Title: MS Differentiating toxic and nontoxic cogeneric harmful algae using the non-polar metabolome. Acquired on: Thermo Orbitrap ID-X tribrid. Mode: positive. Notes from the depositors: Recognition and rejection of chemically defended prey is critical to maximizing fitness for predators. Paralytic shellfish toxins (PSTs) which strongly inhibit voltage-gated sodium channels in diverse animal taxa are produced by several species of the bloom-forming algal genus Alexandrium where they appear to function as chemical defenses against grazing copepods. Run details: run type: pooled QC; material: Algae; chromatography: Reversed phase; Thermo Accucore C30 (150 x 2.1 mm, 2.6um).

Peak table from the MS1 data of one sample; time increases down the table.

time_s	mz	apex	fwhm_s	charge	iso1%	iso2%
404	1144.347	1.2e6	3	1	61	65
404	1787.418	1.1e6	2	1	115	70
404	1138.834	8.9e5	3	1	61	-
404	1800.293	8.3e5	2	-	-	-
404	1027.779	7.5e5	3	-	-	-
404	1296.360	7.3e5	2	1	64	-
404	1824.451	6.7e5	2	1	116	-
404	974.673	6.6e5	4	1	62	-
405	593.598	4.0e6	4	1	45	9
405	680.703	2.6e6	3	1	51	13
405	1118.787	2.6e6	4	1	73	27
405	872.698	1.3e6	7	1	61	22
405	664.588	1.1e6	3	-	-	-
405	1047.819	7.4e5	4	1	88	-
405	936.786	4.1e6	4	1	74	19
405	812.698	3.2e6	4	1	49	17
405	950.802	2.6e6	4	1	76	24
405	958.749	7.5e5	4	-	-	-
405	1777.355	6.4e5	4	1	152	93
405	1122.784	5.6e5	5	1	96	-
405	1502.405	5.4e5	3	1	127	95
405	1001.540	5.3e5	2	-	-	-
406	962.802	4.7e6	4	1	57	18
406	976.817	3.0e6	4	1	62	-
406	887.616	3.0e6	3	1	48	15
406	911.691	2.6e6	4	-	-	-
406	932.733	1.9e6	3	1	62	-
406	1382.929	1.8e6	3	1	69	-
406	920.751	8.3e5	6	1	59	-
406	802.656	6.9e5	5	1	42	-
406	1150.886	6.3e5	3	1	86	-
406	930.661	5.7e5	2	-	-	-
406	906.740	1.2e6	3	1	69	74
406	719.559	7.0e5	3	-	-	-
406	1004.792	7.0e5	4	1	53	-
406	830.686	6.6e5	3	-	-	-
407	966.754	4.3e6	3	1	68	26
407	900.729	2.8e6	4	1	53	15
407	880.703	2.6e6	7	1	72	-
407	870.661	2.0e6	4	1	72	-
407	856.703	1.6e6	13	1	50	-
407	1797.303	1.1e6	2	1	145	-
407	804.672	8.5e5	7	1	68	-
407	1847.319	3.1e6	3	1	115	98
407	1586.499	2.7e6	2	1	104	-
407	833.649	2.6e6	4	-	-	-
407	974.744	2.3e6	7	1	66	-
407	1547.452	1.5e6	2	-	-	-
407	1543.432	1.3e6	3	1	119	-
407	173.448	1.0e6	12	-	-	-
407	740.640	9.5e5	4	1	61	-
407	1332.913	9.3e5	3	1	57	26
407	1824.323	8.6e5	3	1	56	-
407	913.632	8.3e5	4	1	92	-
407	1262.392	7.8e5	3	1	73	63
407	880.724	7.7e5	3	-	-	-
407	844.645	6.4e5	3	1	80	-
407	953.605	5.8e5	4	1	70	-
407	1204.350	5.3e5	3	-	-	-
408	978.754	2.5e6	3	1	61	22
408	959.687	2.2e6	4	1	61	28
408	988.817	2.1e6	4	1	73	16
408	1545.430	2.1e6	3	1	63	36
408	992.770	1.8e6	3	1	81	-
408	1003.836	1.2e6	3	-	-	-
408	1192.932	1.0e6	3	1	101	52
408	1852.274	9.6e5	2	1	109	-
408	1205.352	8.3e5	2	1	60	41
408	1576.387	8.0e5	4	1	155	-
408	974.723	6.8e5	4	1	86	-
408	1350.411	6.2e5	3	1	100	-
408	918.740	3.9e6	3	1	54	-
408	914.745	2.2e6	2	1	93	27
408	944.755	2.2e6	4	1	65	23
408	1014.833	1.4e6	4	1	78	-
408	854.687	1.3e6	4	-	-	-
408	896.677	1.3e6	6	1	82	-
408	988.739	1.2e6	4	1	71	-
408	508.545	1.2e6	3	1	39	-
408	1020.823	8.8e5	3	1	59	-
408	848.698	6.9e5	6	1	82	-
408	1254.866	6.6e5	2	-	-	-
408	764.574	5.9e5	15	-	-	-
409	906.719	4.3e6	8	1	72	17
409	926.745	3.2e6	4	1	65	16
409	917.579	1.1e6	4	1	67	-
409	1028.848	9.8e5	3	1	59	-
409	1305.344	8.5e5	3	1	113	75
409	874.713	7.4e5	5	-	-	-
409	1000.796	5.4e5	7	1	90	-
410	1170.818	3.2e6	3	1	101	25
410	1149.758	1.6e6	4	1	69	32
410	1232.964	1.4e6	3	1	82	27
410	976.760	1.2e6	4	1	71	-
410	1576.422	6.8e5	4	1	138	-
410	1370.379	6.5e5	4	1	110	103
410	822.719	6.3e5	3	1	48	-
410	1009.768	5.8e5	5	-	-	-
410	994.771	2.5e6	4	1	85	-
410	884.734	2.4e6	3	1	57	-
410	1064.849	1.7e6	3	1	85	37
410	579.535	1.1e6	3	-	-	-
410	1078.864	9.6e5	3	1	85	-
410	764.640	8.6e5	4	-	-	-
410	911.674	7.6e5	6	1	54	-
410	1006.807	7.5e5	3	-	-	-
410	834.717	6.9e5	2	-	-	-
410	1535.174	5.7e5	2	-	-	-
411	930.719	4.5e6	7	1	67	-
411	619.527	2.0e6	3	1	41	-
411	1216.065	1.9e6	3	1	84	-
411	1008.309	1.1e6	3	1	79	52
411	1218.366	8.9e5	4	-	-	-
411	955.700	7.1e5	8	1	82	-
411	834.682	7.0e5	3	1	60	-
411	1211.110	6.3e5	2	-	-	-
411	1023.303	6.2e5	4	1	62	-
411	751.562	5.6e5	6	-	-	-
411	860.732	5.5e5	5	-	-	-
411	806.687	5.3e5	14	-	-	-
411	889.632	3.0e6	3	1	70	20
411	537.572	2.9e6	3	-	-	-
411	1070.787	2.2e6	4	1	80	19
411	624.677	2.0e6	3	1	35	-
411	913.711	1.7e6	3	-	-	-
411	638.692	1.2e6	3	1	48	-
411	640.588	1.2e6	3	1	39	-
411	1219.367	1.1e6	3	1	83	56
411	1005.715	9.0e5	7	1	70	-
411	766.635	8.5e5	3	1	66	-
411	860.698	7.1e5	3	1	43	-
411	1650.407	5.4e5	7	1	157	-
412	1660.518	1.4e6	3	1	158	-
412	859.664	9.8e5	6	-	-	-
412	1021.305	8.1e5	4	-	-	-
412	1619.474	6.5e5	3	1	128	-
412	1026.776	2.7e6	7	1	66	27
412	1619.450	1.8e6	3	1	47	50
412	872.677	1.5e6	6	-	-	-
412	846.661	1.4e6	6	1	44	-
412	1802.338	9.9e5	2	-	-	-
412	1196.834	9.2e5	3	1	92	26
412	1176.901	8.8e5	4	1	79	-
412	1620.448	8.5e5	3	1	103	55
412	1617.450	8.0e5	4	1	96	-
412	870.740	8.0e5	3	1	62	-
412	758.630	5.9e5	5	1	62	-
412	1801.333	5.5e5	3	-	-	-
413	876.729	1.3e6	2	-	-	-
413	1148.800	1.3e6	4	1	68	-
413	1851.350	1.1e6	3	1	147	94
413	960.764	9.6e5	4	1	70	-
413	990.755	9.5e5	3	1	78	-
413	946.692	8.2e5	4	-	-	-
413	947.695	8.1e5	3	-	-	-
413	910.748	6.8e5	8	-	-	-
413	1178.865	5.4e5	4	1	83	-
413	850.713	2.9e6	3	1	54	23
413	882.719	2.8e6	7	1	57	-
413	1749.303	2.0e6	3	1	98	71
413	570.546	1.2e6	3	1	51	-
413	553.519	8.7e5	3	-	-	-
413	654.640	7.6e5	3	-	-	-
413	842.687	7.4e5	3	-	-	-
413	996.777	7.0e5	8	-	-	-
413	913.696	6.4e5	6	-	-	-
413	1336.411	5.5e5	3	1	120	98
413	1700.290	5.4e5	3	-	-	-
414	1022.754	3.3e6	3	1	47	22
414	830.687	2.1e6	7	-	-	-
414	876.729	2.1e6	2	1	59	-
414	820.646	2.0e6	3	1	52	-
414	592.676	1.9e6	4	1	51	-
414	640.624	1.7e6	3	1	45	-
414	826.714	1.5e6	4	1	43	-
414	1647.256	1.2e6	2	1	132	89
414	928.739	1.1e6	3	1	61	-
414	1755.261	9.3e5	3	-	-	-
414	1279.370	7.9e5	2	1	68	51
414	976.739	6.2e5	3	-	-	-
414	656.583	5.7e5	3	-	-	-
415	984.765	4.4e6	8	1	68	23
415	1002.812	1.2e6	6	1	73	-
415	1096.802	1.1e6	3	1	72	-
415	173.449	1.0e6	13	-	-	-
415	942.755	8.8e5	4	1	64	-
415	1379.362	8.4e5	3	1	70	75
415	770.630	6.6e5	3	-	-	-
415	953.800	6.3e5	4	-	-	-
415	992.827	5.4e5	3	-	-	-
415	813.659	5.3e5	10	-	-	-
415	1166.865	9.0e5	4	1	68	-
415	1016.828	7.1e5	6	1	84	-
415	989.721	6.3e5	5	1	79	-
416	908.734	2.4e6	10	1	62	-
416	1010.781	1.6e6	6	1	61	-
416	937.689	1.4e6	3	1	74	25
416	831.691	1.1e6	7	-	-	-
416	890.687	8.3e5	6	1	51	-
416	960.765	7.5e5	2	-	-	-
